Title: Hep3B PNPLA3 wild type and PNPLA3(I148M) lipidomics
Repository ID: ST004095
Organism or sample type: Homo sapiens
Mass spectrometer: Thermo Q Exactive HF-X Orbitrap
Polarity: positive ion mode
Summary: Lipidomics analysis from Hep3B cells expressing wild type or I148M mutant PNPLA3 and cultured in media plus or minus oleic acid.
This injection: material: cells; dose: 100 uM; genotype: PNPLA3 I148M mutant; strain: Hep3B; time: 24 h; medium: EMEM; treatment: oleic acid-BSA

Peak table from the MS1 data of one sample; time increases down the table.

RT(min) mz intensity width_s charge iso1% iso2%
22.25 203.1794 9.0e5 5 - - -
22.25 247.2419 9.0e5 5 - - -
22.25 273.2574 8.3e5 4 - - -
22.25 219.2104 7.6e5 5 - - -
22.25 233.2262 7.4e5 4 - - -
22.25 942.8841 7.4e5 4 1 83 -
22.25 1627.5226 7.3e5 4 1 78 -
22.25 285.2423 7.0e5 179 - - -
22.25 367.2850 6.4e5 4 - - -
22.25 371.4350 6.4e5 4 - - -
22.25 217.1949 5.9e5 5 - - -
22.25 1028.9125 5.8e5 10 - - -
22.25 1397.2308 5.0e5 4 - - -
22.26 1062.9418 2.5e6 5 1 69 -
22.26 391.2838 1.4e6 23 - - -
22.26 752.6910 1.3e6 5 1 62 -
22.26 287.2731 1.3e6 5 - - -
22.26 229.1950 9.9e5 4 - - -
22.26 201.1638 8.3e5 4 - - -
22.26 1005.8584 7.9e5 51 - - -
22.26 403.2325 7.4e5 26 - - -
22.26 408.3683 6.3e5 180 - - -
22.26 743.6409 5.8e5 29 - - -
22.28 892.8688 4.6e6 5 1 53 17
22.28 1402.3141 2.3e6 6 1 60 -
22.28 1401.3120 1.6e6 8 - - -
22.28 722.6813 1.5e6 5 - - -
22.28 619.6021 1.3e6 7 1 36 -
22.28 681.4835 9.0e5 10 - - -
22.28 231.0932 5.4e5 61 - - -
22.30 748.6960 2.5e6 6 1 62 23
22.30 1693.5760 2.5e6 5 1 97 70
22.30 282.2790 1.1e6 195 - - -
22.30 1005.5548 1.1e6 7 - - -
22.31 715.6600 6.1e6 6 1 44 15
22.31 1035.8720 5.3e6 5 1 60 32
22.31 1056.9882 2.3e6 5 1 77 -
22.31 1036.9269 2.3e6 5 1 89 -
22.31 668.6167 2.1e6 185 - - -
22.31 604.5383 1.3e6 6 - - -
22.31 1024.4612 1.2e6 7 - - -
22.31 1667.5580 1.0e6 4 1 91 58
22.31 1055.9708 9.6e5 7 - - -
22.31 605.5488 9.0e5 4 - - -
22.31 253.7306 8.0e5 6 - - -
22.31 1054.9729 6.9e5 6 - - -
22.31 637.6239 6.8e5 181 - - -
22.31 253.7384 6.0e5 5 - - -
22.31 674.6189 5.7e5 38 - - -
22.31 253.9892 5.0e5 5 - - -
22.33 1985.8351 2.9e6 4 1 130 80
22.33 593.5873 9.1e5 6 - - -
22.33 1006.5458 7.6e5 5 - - -
22.33 930.8467 6.8e5 13 - - -
22.33 851.7882 6.6e5 23 - - -
22.33 253.9817 5.6e5 5 - - -
22.33 247.4779 5.2e5 9 - - -
22.33 247.4848 4.9e5 9 - - -
22.34 1044.9526 7.0e6 11 1 83 -
22.34 746.6584 3.5e6 184 1 29 -
22.34 577.5191 2.9e6 5 - - -
22.34 1959.8189 2.7e6 4 1 136 104
22.34 989.0476 2.6e6 9 1 68 -
22.34 989.0204 1.6e6 4 1 64 -
22.34 866.8524 1.6e6 4 1 60 -
22.34 988.8303 1.5e6 8 - - -
22.34 214.3831 1.3e6 18 - - -
22.34 1745.6055 7.6e5 7 1 117 -
22.34 664.6426 6.7e5 8 - - -
22.34 681.5944 6.3e5 181 - - -
22.34 247.2344 5.6e5 11 - - -
22.34 790.5888 5.4e5 23 - - -
22.34 228.1958 5.1e5 63 - - -
22.35 1040.9555 7.4e6 12 - - -
22.35 723.6013 5.2e6 206 - - -
22.35 384.3256 1.0e6 193 - - -
22.35 565.5665 9.0e5 180 - - -
22.35 1006.8612 8.1e5 17 - - -
22.35 661.6132 7.8e5 4 - - -
22.37 702.6504 2.3e6 193 - - -
22.37 383.3670 1.5e6 5 1 29 -
22.37 352.2456 9.1e5 168 - - -
22.37 779.6683 8.4e5 4 1 55 -
22.37 739.7035 7.0e5 58 - - -
22.37 571.4610 6.1e5 120 - - -
22.38 1427.3296 2.3e6 4 1 118 59
22.38 1328.2207 1.8e6 5 1 116 61
22.38 702.5384 1.0e6 177 - - -
22.38 1615.5247 9.8e5 5 1 91 -
22.38 1363.2953 8.9e5 6 1 87 -
22.38 257.2262 6.7e5 4 - - -
22.38 215.1795 5.1e5 4 - - -
22.40 1975.8823 5.0e6 4 1 134 -
22.40 670.6502 3.1e6 4 1 50 -
22.40 1306.2380 2.3e6 4 1 91 -
22.40 800.7278 1.6e6 5 - - -
22.40 256.2634 8.8e5 43 - - -
22.40 1980.8445 7.5e5 4 - - -
22.40 716.5521 5.8e5 45 - - -
22.41 689.6439 7.1e6 9 1 48 11
22.41 724.6046 2.8e6 183 - - -
22.41 1641.5431 1.8e6 5 1 110 70
22.41 801.7299 1.4e6 6 - - -
22.41 989.8331 1.3e6 6 - - -
22.41 999.1002 1.2e6 9 - - -
22.41 1647.5003 9.1e5 5 1 71 -
22.41 394.3527 7.4e5 180 - - -
22.41 424.3632 5.7e5 107 - - -
22.43 1009.8560 5.2e6 11 1 68 34
22.43 603.5342 3.1e6 5 - - -
22.43 1046.9606 1.9e6 11 1 34 -
22.43 1962.8267 1.2e6 4 - - -
22.43 247.2268 6.8e5 11 - - -
22.43 615.4872 6.5e5 74 - - -
22.45 1933.8035 3.1e6 5 1 157 99
22.45 1031.9733 1.3e6 13 1 45 -
22.45 214.3791 9.1e5 12 - - -
22.45 1617.5324 7.2e5 5 - - -
22.45 740.7055 6.5e5 11 - - -
22.45 399.2505 5.8e5 36 - - -
22.46 577.5186 4.2e6 5 1 32 -
22.46 1092.9894 1.7e6 5 1 80 32
22.46 954.2313 1.1e6 7 - - -
22.46 971.7063 1.1e6 5 - - -
22.46 985.8386 8.2e5 4 - - -
22.46 972.7255 7.0e5 8 - - -
22.46 955.2218 6.2e5 6 - - -
22.46 1006.9620 6.1e5 10 - - -
22.46 527.4345 5.0e5 22 - - -
22.47 1907.7880 2.6e6 5 1 149 -
22.47 983.8321 2.3e6 4 - - -
22.47 240.7232 5.2e5 8 - - -
22.49 663.6282 4.4e6 5 1 44 -
22.49 468.3895 6.6e5 191 - - -
22.50 1881.7719 9.4e5 4 1 181 101
22.50 906.8847 7.2e5 5 - - -
22.50 1033.9145 7.0e5 5 - - -
22.50 786.6006 6.9e5 140 1 61 -
22.52 992.9208 4.0e6 5 1 52 21
22.52 957.8251 2.0e6 5 1 74 28
22.52 551.5034 1.5e6 5 1 43 10
22.52 760.5838 1.1e6 167 - - -
22.52 688.5206 6.3e5 65 - - -
22.52 1078.9811 5.1e5 8 1 108 -
22.54 546.2851 7.6e5 177 - - -
22.55 826.7433 9.6e5 5 1 66 -
22.57 1052.9586 5.6e5 11 1 65 -
22.63 874.7857 5.6e5 160 - - -
22.63 998.8904 5.0e5 5 1 69 -
22.64 1007.8989 2.7e6 6 1 69 25
22.64 1058.9678 1.2e6 6 1 80 27
22.64 703.6548 1.0e6 63 1 35 -
22.64 1023.8723 8.8e5 6 1 59 -
22.66 760.6896 7.0e5 12 1 66 -
22.67 946.9162 3.5e6 6 1 69 25
22.67 750.7125 1.7e6 6 - - -
22.67 1483.3911 9.2e5 4 1 106 -
22.69 1047.9295 2.8e6 6 1 80 29
22.69 981.8839 2.5e6 6 1 83 -
22.69 1069.9878 2.1e6 8 1 82 25
22.69 1099.0004 1.4e6 6 1 75 31
22.69 1032.9531 1.4e6 6 1 68 30
22.69 1063.9028 1.1e6 6 1 59 28
22.69 997.8558 9.2e5 5 1 75 -
22.69 628.4994 7.6e5 181 - - -
22.69 727.6702 5.5e5 29 1 44 -
22.70 647.6335 1.6e6 6 1 43 -
22.70 1068.9856 1.3e6 17 - - -
22.70 1263.1873 7.0e5 6 1 99 42
22.73 920.9006 5.8e6 6 1 63 22
22.73 955.8668 8.0e5 6 1 67 -
22.75 1092.9892 2.0e6 5 1 73 31
22.76 1436.3102 2.1e6 5 1 117 57
22.76 1212.9895 9.3e5 5 1 87 41
22.76 1414.3336 6.9e5 5 1 120 -
22.78 1066.9735 2.4e6 6 1 76 -
22.78 894.8847 2.0e6 5 1 68 20
22.78 751.7108 1.3e6 6 1 49 -
22.78 621.6195 1.1e6 8 1 55 -
22.78 1076.0147 9.8e5 5 1 78 36
22.78 780.7224 8.3e5 5 1 50 -
22.80 1457.3751 1.2e6 8 1 137 97
22.81 776.7278 1.1e6 6 1 80 25
22.81 1483.3902 5.2e5 4 1 133 -
22.82 750.7124 1.5e6 6 - - -
22.87 1072.9836 4.1e6 5 1 85 27
22.87 1037.8872 2.9e6 5 1 69 29
22.87 1040.9568 1.6e6 5 1 83 -
22.87 1045.9783 1.6e6 5 - - -
22.87 802.7421 6.5e5 6 1 74 -
22.89 717.6742 1.8e6 7 1 43 10
22.89 603.5347 1.1e6 5 1 48 -
22.89 1056.9891 1.1e6 7 - - -
22.89 540.4472 9.4e5 182 - - -
22.89 760.6897 8.2e5 30 - - -
22.89 986.8853 5.5e5 34 - - -
22.89 214.3831 5.1e5 11 - - -
22.90 1057.9906 1.3e6 7 1 78 -
22.92 1046.9680 4.2e6 7 1 72 30
22.92 1011.8697 2.7e6 6 1 77 32
22.92 577.5187 1.2e6 6 1 41 -
22.92 1032.9822 1.1e6 17 1 63 32
22.92 1963.8514 5.9e5 5 1 142 -
22.93 739.5725 6.6e5 65 - - -
22.93 982.8717 5.0e5 7 - - -
22.95 1000.9029 6.5e5 152 - - -
22.96 691.6603 1.4e6 8 1 49 -
22.96 1027.9117 1.0e6 159 1 65 -
22.96 1379.3280 1.0e6 4 1 85 52
22.96 934.9160 7.4e5 5 1 70 -
22.98 1020.9524 2.2e6 5 1 64 23
22.98 663.6396 8.1e5 145 - - -
22.98 986.8566 7.0e5 4 1 42 -
22.99 969.8825 4.6e6 6 1 62 21
22.99 551.5038 6.2e5 5 1 26 -
23.08 1030.9743 2.8e6 13 1 79 -
23.12 1071.0054 4.6e6 6 1 82 31
23.12 890.8902 5.0e5 5 1 67 -
23.16 1004.9585 4.8e6 8 1 70 28
23.18 1331.2504 1.0e6 6 1 107 70
23.18 1241.0216 7.1e5 6 1 72 39
23.21 778.7450 8.5e5 6 - - -
23.23 948.9308 1.0e6 8 1 57 22
23.24 978.9424 3.5e6 6 1 66 25
23.29 922.9148 6.0e5 6 1 71 -
23.32 1044.9895 7.6e6 12 1 81 31
23.33 773.6556 5.4e5 7 1 71 -
23.35 1104.0455 1.5e6 5 1 88 40
23.35 808.7540 1.4e6 6 1 57 28
23.35 757.6843 1.1e6 6 1 59 -
23.35 243.2110 6.7e5 6 - - -
23.35 257.2263 5.9e5 6 - - -
23.35 287.2731 5.0e5 6 - - -
23.35 215.1795 4.9e5 6 - - -
23.37 1492.3713 2.4e6 6 1 129 83
23.37 779.7396 1.4e6 7 1 55 15
23.37 273.1849 9.2e5 66 1 24 -
23.37 1470.3953 9.1e5 6 1 115 83
23.37 760.6752 8.0e5 50 - - -
23.37 371.3154 5.6e5 12 1 32 -
23.37 986.8826 5.4e5 118 - - -
23.38 509.4751 6.2e5 75 1 34 -
23.40 1281.0525 1.7e6 6 1 85 42
23.40 1513.4396 6.6e5 5 1 146 -
23.41 778.7443 7.4e5 6 - - -
23.44 1023.9287 8.4e5 7 1 71 30
23.51 997.9133 9.8e5 6 1 60 -
23.55 848.7703 5.9e5 58 - - -
23.59 369.3516 2.0e6 10 1 28 -
23.63 1099.0370 1.1e6 6 1 77 30
23.72 1399.3129 5.7e5 7 1 109 62
23.81 1073.0205 1.5e6 8 1 74 30
23.90 1047.0046 1.1e6 16 1 75 -
24.03 1543.4851 4.8e6 5 1 119 75
24.03 780.7591 3.6e6 7 1 57 15
24.03 1548.4369 7.0e5 5 1 112 61
24.16 1020.9881 1.1e6 7 1 70 34
24.34 369.3515 4.3e6 7 1 33 -
24.34 1491.4532 1.8e6 6 1 117 63
24.34 754.7436 6.4e5 6 1 51 -
24.43 1101.0512 5.4e5 8 1 82 34
24.61 234.0972 1.2e6 182 - - -
24.76 369.3514 6.6e5 9 1 29 -
24.83 760.6895 8.0e5 95 - - -
24.86 760.6762 6.0e5 15 - - -
24.86 343.1727 5.0e5 160 - - -
24.92 271.1515 1.7e6 166 - - -
25.01 707.6054 1.2e6 185 1 56 13
25.01 441.2975 6.8e5 48 - - -
25.03 213.0870 1.5e6 4 - - -
25.03 217.1046 1.3e6 175 - - -
25.03 498.9014 6.0e5 5 - - -
25.04 226.9516 4.8e6 5 - - -
25.04 294.9389 1.4e6 5 - - -
25.04 362.9262 1.2e6 5 - - -
25.04 430.9139 1.0e6 5 - - -
25.04 242.9256 9.6e5 5 - - -
25.04 356.9093 5.6e5 6 - - -
25.04 215.1253 5.4e5 106 - - -
25.06 288.9221 1.3e6 6 - - -
25.06 272.9444 9.3e5 6 1 11 -
25.06 220.9348 8.2e5 7 - - -
25.06 265.1323 5.5e5 13 - - -
25.06 340.9319 5.0e5 5 - - -
25.06 204.9572 5.0e5 6 - - -
25.07 230.1239 1.7e6 7 1 11 15
25.07 249.1548 9.5e5 7 1 17 17
25.09 211.0928 6.0e5 10 - - -
25.15 246.1013 3.0e6 12 1 9 -
25.15 205.0748 6.1e5 15 1 8 -
25.17 285.2172 5.9e5 8 1 16 -
25.18 227.0703 4.2e6 16 1 9 1
25.18 760.5850 9.3e5 10 1 51 -
25.18 786.6008 7.0e5 10 1 48 25
25.18 316.0016 6.8e5 14 1 9 -
25.30 208.0394 1.9e6 26 1 8 -
25.54 226.0120 8.7e5 4 - - -
25.54 528.8499 5.2e5 5 - - -
